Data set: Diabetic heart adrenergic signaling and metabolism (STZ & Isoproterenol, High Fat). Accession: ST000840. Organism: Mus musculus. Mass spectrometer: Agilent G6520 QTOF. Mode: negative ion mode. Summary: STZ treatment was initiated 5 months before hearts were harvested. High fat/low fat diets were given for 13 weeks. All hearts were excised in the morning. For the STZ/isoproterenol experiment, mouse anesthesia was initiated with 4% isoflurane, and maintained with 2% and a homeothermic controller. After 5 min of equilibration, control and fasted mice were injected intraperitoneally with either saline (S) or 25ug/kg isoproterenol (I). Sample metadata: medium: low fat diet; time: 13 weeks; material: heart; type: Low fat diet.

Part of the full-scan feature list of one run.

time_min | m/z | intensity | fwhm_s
4.46 | 360.993 | 8.2e2 | 20
4.47 | 443.114 | 1.4e3 | 51
4.47 | 359.104 | 9.8e2 | 32
4.47 | 229.134 | 9.0e2 | 12
4.47 | 270.119 | 8.1e2 | 8
4.49 | 285.089 | 3.4e3 | 41
4.49 | 465.128 | 1.6e3 | 18
4.49 | 172.948 | 8.6e2 | 31
4.49 | 170.004 | 8.5e2 | 15
4.51 | 341.061 | 3.1e3 | 22
4.51 | 299.188 | 3.1e3 | 11
4.51 | 309.196 | 2.5e3 | 13
4.52 | 794.487 | 1.8e3 | 31
4.52 | 300.248 | 1.0e3 | 8
4.52 | 601.213 | 8.1e2 | 40
4.54 | 599.210 | 2.9e3 | 52
4.54 | 409.290 | 2.5e3 | 21
4.54 | 822.520 | 2.2e3 | 12
4.54 | 332.992 | 1.1e3 | 11
4.56 | 211.159 | 1.6e3 | 21
4.56 | 355.235 | 1.2e3 | 6
4.57 | 793.487 | 3.3e3 | 24
4.57 | 203.984 | 1.1e3 | 28
4.59 | 299.242 | 4.1e3 | 17
4.59 | 269.115 | 3.9e3 | 27
4.59 | 221.143 | 2.8e3 | 23
4.59 | 365.223 | 1.3e3 | 9
4.61 | 570.445 | 1.4e3 | 17
4.62 | 335.209 | 1.1e3 | 21
4.62 | 265.161 | 9.1e2 | 5
4.62 | 245.967 | 8.7e2 | 18
4.64 | 300.079 | 8.4e2 | 13
4.66 | 355.244 | 1.2e3 | 15
4.66 | 361.078 | 8.5e2 | 15
4.67 | 605.383 | 1.8e3 | 18
4.67 | 378.071 | 9.0e2 | 10
4.69 | 481.240 | 2.3e3 | 20
4.69 | 228.192 | 1.0e3 | 8
4.69 | 594.489 | 9.4e2 | 25
4.71 | 271.094 | 1.3e3 | 15
4.71 | 823.534 | 1.1e3 | 44
4.72 | 375.190 | 9.4e2 | 7
4.74 | 190.008 | 3.9e3 | 83
4.74 | 383.277 | 9.4e2 | 8
4.76 | 911.593 | 2.8e3 | 45
4.76 | 195.129 | 2.1e3 | 8
4.76 | 288.069 | 2.0e3 | 30
4.76 | 365.219 | 1.5e3 | 10
4.77 | 885.577 | 1.4e3 | 40
4.79 | 97.022 | 1.7e3 | 62
4.79 | 343.109 | 1.6e3 | 5
4.79 | 940.567 | 1.0e3 | 8
4.79 | 207.124 | 1.0e3 | 20
4.81 | 300.076 | 8.9e2 | 42
4.81 | 164.176 | 8.4e2 | 21
4.81 | 341.138 | 8.2e2 | 12
4.82 | 195.128 | 2.2e3 | 16
4.82 | 318.049 | 1.0e3 | 11
4.84 | 147.036 | 3.1e3 | 29
4.84 | 959.942 | 1.1e3 | 79
4.84 | 203.984 | 1.0e3 | 26
4.86 | 133.007 | 1.0e3 | 16
4.87 | 343.100 | 1.6e3 | 17
4.87 | 357.031 | 9.1e2 | 49
4.87 | 572.441 | 9.0e2 | 46
4.89 | 570.444 | 2.5e3 | 32
4.89 | 793.509 | 1.5e3 | 7
4.89 | 442.118 | 1.1e3 | 100
4.90 | 534.468 | 1.7e3 | 45
4.90 | 212.058 | 1.5e3 | 21
4.90 | 189.015 | 8.7e2 | 35
4.92 | 185.144 | 3.0e3 | 18
4.92 | 436.147 | 2.6e3 | 48
4.92 | 145.993 | 2.6e3 | 71
4.92 | 365.218 | 1.7e3 | 37
4.92 | 822.534 | 1.2e3 | 10
4.92 | 940.562 | 1.2e3 | 25
4.92 | 642.533 | 1.1e3 | 45
4.92 | 379.341 | 1.1e3 | 34
4.92 | 937.971 | 9.1e2 | 63
4.92 | 802.537 | 8.1e2 | 33
4.94 | 635.184 | 9.9e2 | 65
4.94 | 225.175 | 9.6e2 | 11
4.94 | 150.034 | 9.5e2 | 10
4.94 | 480.288 | 9.3e2 | 32
4.95 | 841.932 | 1.6e3 | 7
4.95 | 147.990 | 1.1e3 | 11
4.95 | 271.097 | 9.3e2 | 10
4.97 | 309.162 | 2.3e3 | 7
4.97 | 269.214 | 1.2e3 | 7
4.97 | 221.060 | 1.1e3 | 12
4.97 | 113.046 | 1.0e3 | 34
4.97 | 245.968 | 9.3e2 | 19
4.99 | 353.327 | 3.3e3 | 36
5.00 | 236.093 | 2.2e3 | 14
5.00 | 220.135 | 1.6e3 | 17
5.00 | 193.113 | 1.5e3 | 15
5.00 | 571.447 | 9.1e2 | 45
5.02 | 341.065 | 2.6e3 | 24
5.02 | 337.224 | 1.3e3 | 18
